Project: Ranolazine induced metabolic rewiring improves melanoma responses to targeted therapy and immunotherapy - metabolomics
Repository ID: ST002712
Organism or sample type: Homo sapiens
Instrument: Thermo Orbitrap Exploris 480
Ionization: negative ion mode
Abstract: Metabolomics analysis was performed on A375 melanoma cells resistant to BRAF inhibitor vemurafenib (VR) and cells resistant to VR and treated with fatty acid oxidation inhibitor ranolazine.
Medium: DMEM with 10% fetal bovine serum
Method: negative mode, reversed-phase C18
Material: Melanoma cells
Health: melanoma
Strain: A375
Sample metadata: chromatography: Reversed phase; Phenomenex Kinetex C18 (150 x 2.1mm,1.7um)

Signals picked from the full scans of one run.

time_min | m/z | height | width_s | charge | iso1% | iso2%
2.78 | 557.479 | 5.4e4 | 3 | - | - | -
2.78 | 597.351 | 5.2e4 | 7 | - | - | -
2.78 | 243.087 | 5.0e4 | 4 | - | - | -
2.78 | 157.051 | 2.8e5 | 1 | - | - | -
2.78 | 159.067 | 1.9e5 | 1 | - | - | -
2.78 | 145.051 | 1.2e5 | 4 | - | - | -
2.78 | 173.082 | 1.2e5 | 2 | - | - | -
2.78 | 185.082 | 1.0e5 | 5 | - | - | -
2.78 | 361.278 | 4.9e4 | 4 | - | - | -
2.78 | 367.252 | 2.0e5 | 2 | - | - | -
2.78 | 389.267 | 5.5e4 | 2 | - | - | -
2.79 | 421.148 | 5.8e4 | 4 | - | - | -
2.79 | 613.560 | 1.0e5 | 7 | - | - | -
2.80 | 201.077 | 7.7e4 | 4 | - | - | -
2.80 | 313.239 | 7.1e4 | 7 | - | - | -
2.80 | 411.348 | 1.2e5 | 3 | 1 | 38 | -
2.80 | 171.048 | 5.4e4 | 2 | - | - | -
2.81 | 609.528 | 2.0e5 | 2 | 1 | 45 | -
2.81 | 848.666 | 8.2e4 | 3 | - | - | -
2.81 | 119.947 | 7.6e4 | 7 | - | - | -
2.81 | 92.928 | 6.5e4 | 3 | - | - | -
2.81 | 775.532 | 5.4e4 | 3 | - | - | -
2.81 | 217.854 | 5.4e4 | 6 | - | - | -
2.81 | 563.249 | 5.2e4 | 3 | - | - | -
2.81 | 127.001 | 4.3e5 | 9 | - | - | -
2.81 | 155.002 | 3.1e5 | 10 | - | - | -
2.81 | 349.275 | 9.5e4 | 1 | - | - | -
2.81 | 821.647 | 9.5e4 | 2 | - | - | -
2.81 | 127.040 | 6.1e4 | 5 | - | - | -
2.82 | 277.051 | 9.6e4 | 8 | - | - | -
2.82 | 136.892 | 7.3e5 | 2 | - | - | -
2.82 | 135.895 | 2.6e5 | 6 | - | - | -
2.82 | 615.360 | 1.3e5 | 8 | - | - | -
2.82 | 680.478 | 1.3e5 | 8 | - | - | -
2.82 | 97.328 | 1.0e5 | 1 | - | - | -
2.82 | 468.281 | 9.2e4 | 5 | - | - | -
2.82 | 160.911 | 7.4e4 | 6 | - | - | -
2.82 | 185.155 | 7.1e4 | 3 | - | - | -
2.82 | 257.140 | 5.5e4 | 3 | - | - | -
2.82 | 446.170 | 5.1e4 | 5 | - | - | -
